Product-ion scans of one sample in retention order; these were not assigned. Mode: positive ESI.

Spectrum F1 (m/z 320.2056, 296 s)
>50% | 285.1858; 303.2065
20-50% | 113.0704; 185.1054; 302.3057
5-20% | 99.1285; 123.1640; 125.1327; 127.1440; 139.1194; 157.0739; 227.1384; 235.1222; 245.1133; 249.1622; 257.1781; 267.2126
<5% | 101.1277; 111.1353; 137.1620; 143.1481; 145.1888; 163.1471; 169.1951; 181.2134; 186.1583; 195.1732; 207.2392; 208.9001; 211.1283; 221.2032; 236.2845; 253.2450; 262.2494; 274.2004; 275.2819

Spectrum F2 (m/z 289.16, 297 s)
>50% | 271.2127
20-50% | 272.2759
5-20% | 145.1851; 167.2048; 219.2486; 231.1729; 243.2591; 253.2220; 254.2085; 261.2171
<5% | 125.0880; 127.0716; 149.1775; 151.1931; 157.1438; 169.1786; 173.1431; 179.1517; 185.1694; 189.1375; 195.0692; 202.7708; 207.2085; 211.1044; 213.2314; 215.2520; 217.1882; 225.1249; 229.1899; 233.2089; 244.2126; 247.2336; 257.2982

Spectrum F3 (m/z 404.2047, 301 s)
>50% | 91.0534; 147.0644; 197.0776; 255.1182; 256.1224
20-50% | 123.0408; 124.0442; 129.0538; 137.0566; 181.0825; 197.1141; 198.0811; 330.1599
5-20% | 105.0336; 107.0483; 111.0423; 138.0595; 151.0716; 152.0757; 182.0880; 183.0610; 195.0991; 196.1013; 198.1161; 211.0929; 212.0965; 253.1038; 256.1588; 257.7242; 271.1156; 272.1175; 283.6965; 296.0987; 320.1584; 329.1574; 395.7624

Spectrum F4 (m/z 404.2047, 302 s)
>50% | 359.2258; 387.1709
20-50% | 341.1183; 386.2642
5-20% | 137.1090; 197.2175; 253.1182; 255.1667; 256.1588; 330.2405; 369.2000
<5% | 123.1472; 139.1101; 147.1455; 169.1861; 179.0899; 183.1497; 195.1513; 196.1802; 198.1721; 211.1261; 212.0486; 237.9975; 251.1692; 267.0869; 271.0782; 272.0912; 283.1252; 312.3301; 323.3030; 329.2429; 358.1369; 359.9606; 372.3140; 376.3061; 385.3691

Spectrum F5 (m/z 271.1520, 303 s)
>50% | 253.1626
20-50% | 113.0319; 139.0959; 171.0789; 197.1179; 211.0852; 235.2341; 254.2048
5-20% | 74.0857; 97.1286; 99.0943; 101.0435; 123.0580; 125.1584; 131.1033; 137.1101; 138.1066; 140.0099; 141.1659; 156.1100; 165.1618; 169.0991; 170.0550; 181.1785; 183.1522; 213.2602; 215.0345; 224.2602; 225.2424; 227.1944; 239.0779; 243.2260; 256.2092
<5% | 153.1582; 155.1283; 229.1537

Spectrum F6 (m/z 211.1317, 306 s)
>50% | 147.1213; 193.1422
5-20% | 151.1272; 165.1645; 169.1049; 175.0958
<5% | 123.0889; 137.1633; 149.1421; 153.1000

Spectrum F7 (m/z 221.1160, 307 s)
>50% | 221.1165
20-50% | 99.0434; 165.0538
5-20% | 139.0721; 151.0721; 175.1111; 179.1059; 193.1215; 203.1059
<5% | 102.0907; 111.0433; 113.0589; 119.0847; 123.0799; 123.1163; 125.0589; 133.1005; 135.0797; 137.0590; 140.1427; 147.0798; 147.1168; 149.0592; 149.0957; 151.1113; 159.1165; 161.0954; 161.1317; 163.0745; 163.1113; 171.1249; 175.0749; 179.1424; 193.0849; 203.1419; 203.1775

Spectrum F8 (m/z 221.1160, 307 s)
>50% | 99.0695; 165.1026; 203.1511
5-20% | 113.0974; 123.1496; 125.1018; 149.1665; 151.1301; 161.2048; 163.2119; 175.2096; 179.1218; 193.1131
<5% | 109.1459; 121.0735; 147.0686; 185.2062; 204.1964

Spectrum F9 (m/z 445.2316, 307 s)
>50% | 181.0827; 195.0984; 253.1398; 313.1607; 371.2026
20-50% | 183.0619; 237.1450; 239.1243; 311.1817
5-20% | 123.0410; 137.0567; 138.0648; 139.0724; 140.0799; 151.0721; 179.1036; 197.0779; 197.1135; 255.1192; 255.1555; 297.1658; 385.2538
<5% | 153.0879; 167.1042; 177.0874; 193.1198; 209.1133; 235.1302; 237.1097; 251.1617; 295.1496; 329.1560; 353.1909; 355.1726; 385.1592; 415.1973

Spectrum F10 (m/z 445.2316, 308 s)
>50% | 195.0781; 253.1411; 313.1759; 371.1693
20-50% | 181.0678; 311.1762; 385.2021
5-20% | 123.0597; 137.0921; 183.0466; 197.1669; 237.1212; 239.1311; 255.1839; 297.2057; 329.1799; 387.1974; 415.1753; 427.2166; 428.2175; 429.1410
<5% | 139.0571; 140.0825; 213.1868; 235.1254; 267.1885; 269.1390; 295.1866; 325.2399; 327.2178; 353.2973; 355.2434; 357.2139; 413.3420; 416.1768; 436.4620

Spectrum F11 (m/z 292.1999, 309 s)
>50% | 209.1392; 274.2509; 275.1678
20-50% | 210.1559; 221.2122
5-20% | 115.1460; 131.1758; 164.1095; 169.0975; 218.1511; 219.1782; 229.2423; 233.2001; 234.2455; 236.2520; 247.2493; 256.2485; 257.2258
<5% | 109.1224; 113.1013; 123.1464; 126.1087; 142.1677; 143.1483; 149.1816; 163.1684; 179.1888; 201.1854; 204.2569; 205.1092; 232.2152; 245.2236; 248.2517; 260.0980; 265.2641; 276.2086

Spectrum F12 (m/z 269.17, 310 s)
>50% | 251.1656
20-50% | 233.1949
5-20% | 123.0992; 181.1143; 195.2208; 205.1494; 207.1816; 209.1451; 223.1991
<5% | 127.1449; 137.1041; 151.1315; 163.1337; 165.1263; 167.1792; 177.1009; 179.1476; 187.1789; 189.1811; 191.2281; 215.2324; 237.1060; 252.2762

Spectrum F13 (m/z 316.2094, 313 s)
>50% | 102.0984; 216.1178
20-50% | 271.2221; 298.1209; 299.1454
5-20% | 123.0559; 176.1199; 184.1462; 195.2488; 214.1374; 253.1409; 255.2049; 260.1588; 281.2259
<5% | 111.0671; 149.1536; 159.1132; 169.1408; 211.1832; 213.0162; 226.1826; 239.1498; 242.2393; 243.1711; 252.2908; 257.2428; 270.3336; 280.3002; 284.1845

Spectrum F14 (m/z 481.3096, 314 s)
>50% | 369.1148; 387.2025; 405.3439; 423.3940; 463.3839; 464.3440
20-50% | 123.1331; 157.0798; 421.2695
5-20% | 99.1338; 181.1129; 215.1332; 237.2354; 249.2129; 272.2227; 291.1562; 295.1007; 335.3060; 351.2552; 353.3328; 361.2483; 393.3482; 394.3356; 404.2491; 407.1208; 422.6982; 445.3058; 446.4131; 451.3336; 462.6714; 472.5067
<5% | 179.2290; 223.2399; 313.2440; 331.1342; 449.4152

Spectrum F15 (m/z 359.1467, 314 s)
>50% | 302.1847; 303.1879
20-50% | 91.0535
<5% | 105.0328; 275.1791

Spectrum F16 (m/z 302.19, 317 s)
>50% | 275.1885
5-20% | 218.1324; 267.2296; 284.2114; 285.1472
<5% | 228.1247; 239.0426

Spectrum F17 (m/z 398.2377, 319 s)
>50% | 398.2386
<5% | 297.2333; 338.2626; 351.2907; 352.2759; 353.2742; 363.2756; 380.2517; 381.2185

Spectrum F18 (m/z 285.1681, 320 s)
>50% | 267.1404
20-50% | 239.1458
5-20% | 123.0833; 167.1396; 183.1512; 197.1918; 211.1167; 221.1008; 225.1190; 229.1532; 249.0835; 253.1703; 268.1145; 285.1659
<5% | 97.0788; 125.0299; 137.0587; 138.1662; 141.1631; 149.1754; 151.1131; 155.0276; 163.1123; 169.1013; 179.1373; 185.1798; 195.1660; 207.1286; 212.1325; 227.1855; 241.2178; 243.0909; 251.1046; 257.2463

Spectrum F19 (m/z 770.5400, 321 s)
>50% | 752.6864; 753.4445
20-50% | 398.3630; 634.1069; 639.5232; 663.8975; 712.6343; 735.4731; 739.4752; 740.4290; 741.4034; 755.8149
5-20% | 249.1422; 353.2869; 372.0794; 427.2540; 458.3441; 464.2460; 502.5439; 508.1730; 510.5839; 535.5115; 579.5779; 617.9716; 647.5781; 655.4262; 665.3908; 668.4773; 669.3070; 679.1266; 696.5115; 709.2770; 710.3469; 744.0440; 754.0943; 761.8569

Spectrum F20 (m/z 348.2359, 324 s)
>50% | 285.1616; 330.1767
20-50% | 97.1128; 113.0205; 127.0429; 139.1076; 167.1413; 185.0322; 251.1237; 331.2135
5-20% | 99.0667; 111.1329; 123.1442; 140.1699; 155.1346; 157.1458; 169.2064; 193.2205; 209.2150; 216.1772; 227.1244; 235.1753; 245.1929; 264.1805; 265.0128; 267.1223; 274.2347; 276.1756; 291.1745; 292.1811; 303.1187; 306.1974; 313.2126; 316.3049
<5% | 284.0582; 302.0703

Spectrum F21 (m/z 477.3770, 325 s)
>50% | 102.0862
5-20% | 271.1505; 376.2340; 377.2670; 403.2313; 459.2495; 460.2866
<5% | 197.1327; 209.1086; 211.1602; 213.0475; 255.1048; 269.1695; 285.1124; 329.2259; 345.1758; 419.1929; 445.2601; 447.2851; 468.4539

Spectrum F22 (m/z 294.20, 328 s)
>50% | 221.1167; 277.1708
20-50% | 276.1983
5-20% | 210.1589
<5% | 209.2198; 234.2882; 258.1948

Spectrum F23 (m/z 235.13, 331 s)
>50% | 113.0882; 217.1242
20-50% | 167.0603
5-20% | 135.0877; 177.2005; 179.1153; 189.1962; 193.1139
<5% | 137.1653; 151.1807; 159.1906; 161.0787; 191.1976; 199.1281; 207.1527

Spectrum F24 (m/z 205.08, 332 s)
>50% | 187.1721
20-50% | 149.0318; 163.1411; 177.1487
5-20% | 109.1406; 159.1998; 161.1387; 188.2177
<5% | 131.1431; 162.0042; 164.0169; 175.2055

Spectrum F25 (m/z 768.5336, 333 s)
>50% | 392.1596; 393.2548
20-50% | 376.4147; 751.3832
5-20% | 303.0925; 308.2770; 374.4562; 375.7319; 377.1556; 627.5135; 708.4429; 736.6181; 750.3738
<5% | 199.1600; 409.2570; 429.6671; 441.4571; 447.2886; 453.5115; 466.3076; 485.2283; 507.2984; 574.1909; 582.4487; 622.9105; 639.9489; 659.4133; 667.7885; 670.7244; 680.2869; 697.5793; 710.6697; 733.3256; 737.6085; 739.5617; 752.7908

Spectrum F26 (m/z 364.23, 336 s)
>50% | 346.2037; 364.2303
20-50% | 347.2111
5-20% | 99.0775; 113.1151; 123.1256; 140.0518; 234.1800; 280.1434; 290.2087; 292.2772; 295.2521; 301.2390; 303.2229; 304.2519; 308.2406; 310.1979; 319.1337; 328.1786; 329.2549
<5% | 95.0816; 97.0872; 121.1235; 127.1120; 137.0996; 167.1241; 171.0899; 195.2419; 229.1179; 275.9810; 289.1172; 293.1899; 294.1453; 307.1860; 318.3351; 332.2661

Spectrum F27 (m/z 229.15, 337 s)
>50% | 96.0937; 156.0851; 169.1354
5-20% | 70.1003; 183.0507; 193.2242; 211.0985; 212.2129
<5% | 114.0770; 141.1539; 155.1754; 187.1792; 194.1668; 201.1302

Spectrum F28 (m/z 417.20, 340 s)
>50% | 329.1802; 399.1975
20-50% | 255.1501; 343.3017; 359.2683; 372.2816
5-20% | 119.1460; 123.0793; 153.1430; 181.1855; 195.1028; 197.2110; 211.1066; 213.2363; 227.1593; 233.1898; 237.1026; 269.1679; 271.1566; 297.1830; 311.2922; 315.1404; 325.2611; 345.2675; 347.1336; 354.2957; 357.1391; 361.1897; 371.3476; 373.3054; 381.1207; 382.2984; 383.2318; 385.1526; 387.2772; 400.2187

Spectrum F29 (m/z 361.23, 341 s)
>50% | 343.2047
20-50% | 305.2903; 344.2446
5-20% | 97.1126; 98.9890; 127.1319; 129.0579; 137.1307; 155.1512; 183.1152; 185.1114; 227.1643; 229.1867; 251.0423; 252.0855; 253.2550; 255.2462; 257.2405; 260.2331; 269.2246; 277.3328; 286.2542; 291.2527; 298.2989; 301.2696; 302.3438; 303.2969; 315.2405; 316.2607; 325.1976; 326.1062; 329.1718; 333.1808
<5% | 237.2096; 285.2417; 289.2630

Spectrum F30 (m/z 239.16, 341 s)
>50% | 221.1560
20-50% | 179.1539; 181.0777; 203.1405
5-20% | 109.1319; 111.1031; 113.0619; 121.1122; 123.0772; 139.0761; 155.0907; 161.1325; 163.1707; 169.0191; 193.1221; 207.1083; 211.1195
<5% | 97.0976; 125.1420; 127.1483; 133.0619; 137.1339; 140.1673; 141.1428; 149.1339; 151.1872; 157.1871; 165.0956; 167.0758; 175.1947; 177.1131; 183.0866; 195.2112; 197.1570; 222.2791

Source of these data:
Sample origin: Homo sapiens
Acquired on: LTQ Orbitrap Velos
Study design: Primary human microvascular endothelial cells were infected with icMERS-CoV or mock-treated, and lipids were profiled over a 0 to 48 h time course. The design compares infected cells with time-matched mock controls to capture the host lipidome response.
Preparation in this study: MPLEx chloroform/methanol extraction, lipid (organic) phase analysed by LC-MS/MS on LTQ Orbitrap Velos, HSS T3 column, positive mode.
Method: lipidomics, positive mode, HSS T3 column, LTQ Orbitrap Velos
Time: 12 h
Material: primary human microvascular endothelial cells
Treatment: mock infection
Extract: MPLEx chloroform phase (lipids)
Title: Primary human microvascular endothelial cells lipidome response to an icMERS (GNPS)
Accession: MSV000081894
